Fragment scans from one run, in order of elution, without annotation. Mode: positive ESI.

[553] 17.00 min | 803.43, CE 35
```
- 275.26 106
- 353.07 106
- 388.24 166
- 511.26 210
- 516.35 128
- 529.20 199
- 547.37 111
- 582.32 282
- 600.31 176
- 639.38 146
- 656.50 248
- 657.40 321
- 675.50 660
- 689.22 999
- 782.42 113
- 784.78 286
- 785.55 705
- 786.50 130
```

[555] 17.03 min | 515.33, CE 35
```
- 158.10 90
- 175.19 465
- 214.10 69
- 225.12 107
- 242.08 427
- 257.11 638
- 271.23 97
- 274.22 165
- 324.30 58
- 341.07 227
- 367.29 112
- 368.20 106
- 382.23 62
- 385.31 96
- 480.38 469
- 481.42 572
- 497.28 265
- 498.30 999
```

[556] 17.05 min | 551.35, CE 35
```
- 197.13 22
- 242.18 41
- 247.21 21
- 260.27 71
- 274.23 34
- 292.13 52
- 295.18 33
- 387.24 173
- 388.31 35
- 405.29 207
- 423.31 511
- 436.88 24
- 491.42 22
- 515.22 29
- 533.38 999
- 534.39 30
- 541.14 30
- 542.17 81
```

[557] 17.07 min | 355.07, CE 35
```
- 267.00 999
- 284.88 140
- 336.41 21
- 337.11 43
- 339.06 35
```

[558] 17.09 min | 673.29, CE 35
```
- 537.21 68
- 544.22 129
- 553.39 58
- 558.45 88
- 559.30 999
- 575.27 105
- 596.62 73
- 613.23 448
- 623.93 63
- 629.03 73
- 637.48 78
- 638.37 77
- 653.10 78
- 654.54 328
- 655.44 499
- 656.54 122
- 661.40 123
- 663.56 90
```

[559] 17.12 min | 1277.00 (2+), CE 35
```
- 709.73 148
- 790.80 105
- 871.95 238
- 891.52 999
- 952.88 180
- 1033.75 197
- 1034.45 92
- 1094.72 205
- 1115.13 411
- 1165.62 129
- 1179.91 344
- 1196.00 329
- 1256.66 83
- 1258.74 139
- 1259.75 95
- 1418.65 56
- 1662.43 66
- 1731.96 90
```

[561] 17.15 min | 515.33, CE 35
```
- 158.13 85
- 175.10 527
- 214.11 70
- 225.00 152
- 242.12 470
- 256.55 128
- 257.20 578
- 271.19 111
- 274.20 215
- 341.15 230
- 367.24 112
- 368.25 124
- 382.18 72
- 385.29 109
- 480.40 516
- 481.40 634
- 497.56 333
- 498.38 999
```

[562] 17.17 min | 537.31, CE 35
```
- 381.28 251
- 477.31 498
- 478.36 22
- 518.75 94
- 519.36 999
- 520.30 43
```

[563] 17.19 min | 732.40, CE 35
```
- 384.25 294
- 396.14 115
- 402.32 128
- 465.38 129
- 483.21 333
- 501.40 234
- 588.55 132
- 603.27 169
- 618.28 226
- 684.45 144
- 688.33 408
- 696.35 207
- 697.41 201
- 698.43 111
- 702.36 566
- 713.63 439
- 714.52 999
- 715.47 587
```

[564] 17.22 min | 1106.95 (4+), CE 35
```
- 992.45 320
- 1009.74 361
- 1034.59 321
- 1070.54 562
- 1071.53 483
- 1081.10 365
- 1083.33 355
- 1089.34 917
- 1185.88 312
- 1208.29 859
- 1257.12 697
- 1305.25 999
- 1353.91 328
- 1378.73 381
- 1427.03 311
- 1476.57 437
- 1629.24 345
- 1812.14 558
```

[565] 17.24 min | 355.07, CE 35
```
- 266.94 999
- 284.90 149
- 336.55 36
- 337.21 47
- 339.12 44
```

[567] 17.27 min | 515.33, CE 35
```
- 158.16 76
- 175.07 450
- 214.09 68
- 225.09 135
- 242.02 440
- 257.10 645
- 271.20 97
- 274.16 165
- 341.15 211
- 367.27 111
- 368.26 96
- 385.23 102
- 402.31 56
- 463.26 61
- 480.44 423
- 481.46 598
- 497.33 279
- 498.34 999
```

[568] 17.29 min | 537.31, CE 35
```
- 381.27 219
- 477.30 458
- 519.34 999
- 520.30 42
```

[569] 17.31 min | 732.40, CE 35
```
- 384.33 265
- 402.38 138
- 456.26 105
- 465.26 106
- 483.26 273
- 501.35 251
- 588.54 93
- 618.36 124
- 672.46 110
- 684.51 197
- 688.49 257
- 696.41 180
- 697.50 227
- 698.37 100
- 702.42 541
- 713.72 264
- 714.51 999
- 715.48 624
```

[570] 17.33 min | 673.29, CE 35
```
- 459.41 56
- 536.99 72
- 544.37 129
- 553.46 73
- 558.24 84
- 559.36 999
- 575.43 101
- 579.00 60
- 613.19 460
- 628.38 68
- 629.28 77
- 630.51 60
- 637.32 66
- 642.26 72
- 651.11 103
- 654.33 324
- 655.34 682
- 663.64 89
```

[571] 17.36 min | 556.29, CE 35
```
- 175.05 223
- 229.04 170
- 283.08 229
- 305.20 103
- 310.95 201
- 382.05 146
- 392.31 75
- 425.11 77
- 428.16 122
- 443.07 78
- 495.22 189
- 521.33 343
- 522.38 166
- 537.41 314
- 538.31 472
- 539.31 999
- 546.03 120
- 547.02 177
```

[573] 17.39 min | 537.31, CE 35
```
- 381.39 212
- 476.70 65
- 477.43 382
- 519.32 999
- 520.35 46
```

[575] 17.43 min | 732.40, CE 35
```
- 374.27 113
- 384.14 387
- 402.13 183
- 456.26 145
- 465.21 129
- 483.31 299
- 501.50 183
- 588.43 150
- 618.30 135
- 684.51 137
- 688.52 155
- 696.48 169
- 697.44 169
- 698.41 145
- 702.47 612
- 713.70 329
- 714.52 999
- 715.41 627
```

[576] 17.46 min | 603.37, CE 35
```
- 187.12 239
- 215.12 345
- 240.21 285
- 243.21 229
- 258.07 638
- 276.22 579
- 283.09 170
- 328.04 231
- 371.31 141
- 389.27 999
- 432.32 197
- 457.38 426
- 467.36 212
- 542.26 403
- 543.39 139
- 559.36 235
- 584.38 282
- 585.37 550
```

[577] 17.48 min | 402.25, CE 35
```
- 158.04 36
- 175.06 213
- 210.05 29
- 324.23 39
- 325.17 33
- 335.13 22
- 348.19 38
- 365.69 22
- 367.09 249
- 368.37 52
- 384.22 999
- 385.23 290
- 386.08 45
- 387.04 65
- 390.29 39
- 393.14 52
```

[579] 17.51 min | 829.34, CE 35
```
- 232.17 132
- 355.12 49
- 414.39 40
- 483.15 53
- 564.33 40
- 572.30 152
- 581.16 72
- 589.38 410
- 598.22 74
- 747.29 42
- 769.45 40
- 793.50 54
- 794.44 49
- 806.78 76
- 807.78 62
- 810.90 253
- 811.65 626
- 812.51 999
```

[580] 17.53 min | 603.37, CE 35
```
- 187.13 200
- 215.08 335
- 240.02 238
- 243.03 242
- 258.18 695
- 276.13 571
- 283.06 140
- 328.05 254
- 389.25 999
- 432.34 156
- 439.21 145
- 457.32 371
- 467.29 220
- 542.29 389
- 559.28 290
- 567.35 145
- 584.31 376
- 585.38 542
```

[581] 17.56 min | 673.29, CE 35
```
- 459.37 63
- 544.30 162
- 545.31 63
- 553.38 64
- 559.32 999
- 575.40 140
- 612.67 105
- 613.39 518
- 629.49 105
- 637.29 104
- 638.26 64
- 650.69 122
- 651.59 66
- 653.22 83
- 654.40 300
- 655.45 502
- 656.43 89
- 663.82 109
```

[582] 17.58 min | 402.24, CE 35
```
- 158.11 25
- 175.11 244
- 210.12 21
- 324.20 34
- 325.20 32
- 335.21 24
- 348.29 41
- 366.43 75
- 367.29 185
- 368.33 61
- 384.24 999
- 385.29 302
- 386.15 55
- 386.99 45
- 390.41 27
- 393.44 55
```

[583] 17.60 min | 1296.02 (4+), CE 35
```
- 1215.37 21
- 1222.00 40
- 1223.07 24
- 1238.14 44
- 1252.82 999
- 1260.82 34
- 1261.79 34
- 1266.54 53
- 1269.61 27
- 1273.64 88
- 1274.56 39
- 1276.51 23
- 1277.48 62
- 1278.65 21
- 1613.95 43
- 1760.65 27
```

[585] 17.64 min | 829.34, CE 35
```
- 232.19 104
- 355.12 29
- 380.27 29
- 414.34 29
- 483.28 43
- 563.38 34
- 572.33 94
- 580.36 38
- 581.23 36
- 589.34 341
- 598.31 40
- 747.57 49
- 792.62 28
- 794.48 45
- 807.19 85
- 810.24 116
- 811.36 534
- 812.38 999
```

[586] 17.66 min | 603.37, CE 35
```
- 187.17 208
- 215.02 396
- 222.08 181
- 240.16 233
- 243.21 202
- 258.11 697
- 276.19 575
- 328.14 223
- 389.35 999
- 432.32 148
- 457.33 396
- 467.28 258
- 542.31 374
- 559.34 337
- 584.21 412
- 585.34 673
- 586.36 147
- 593.64 161
```

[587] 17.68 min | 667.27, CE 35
```
- 493.43 23
- 538.41 38
- 553.32 999
- 569.35 32
- 601.55 31
- 602.46 66
- 603.38 28
- 622.53 23
- 627.59 21
- 631.24 38
- 632.40 31
- 635.49 24
- 644.96 33
- 647.52 29
- 648.63 139
- 649.52 114
- 650.46 29
```

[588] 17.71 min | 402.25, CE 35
```
- 158.05 26
- 175.09 213
- 210.04 27
- 324.24 33
- 325.22 34
- 348.24 41
- 366.44 81
- 367.26 181
- 368.25 44
- 384.21 999
- 385.29 324
- 386.14 33
- 387.18 48
- 390.30 36
- 393.01 63
```

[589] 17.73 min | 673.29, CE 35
```
- 459.31 91
- 491.28 53
- 537.46 58
- 544.31 124
- 559.26 999
- 612.53 70
- 613.35 343
- 629.42 56
- 637.37 67
- 642.31 75
- 653.68 57
- 654.48 238
- 655.37 561
- 656.59 99
- 660.74 65
- 662.78 57
- 663.57 76
- 664.54 97
```

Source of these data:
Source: Homo sapiens
Acquired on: Thermo LTQ XL
Study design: In-gel proteomic characterization of pooled exercise-induced sweat to deepen coverage of the sweat protein content. Pooled sweat was separated on two SDS-PAGE gels with different loading (peptide-based vs protein-based), and gel slices were analysed.
Method: gel loaded with 2ug_Protein
Material: sweat
Treatment: exercise on treadmill
Fraction: gel slice F
This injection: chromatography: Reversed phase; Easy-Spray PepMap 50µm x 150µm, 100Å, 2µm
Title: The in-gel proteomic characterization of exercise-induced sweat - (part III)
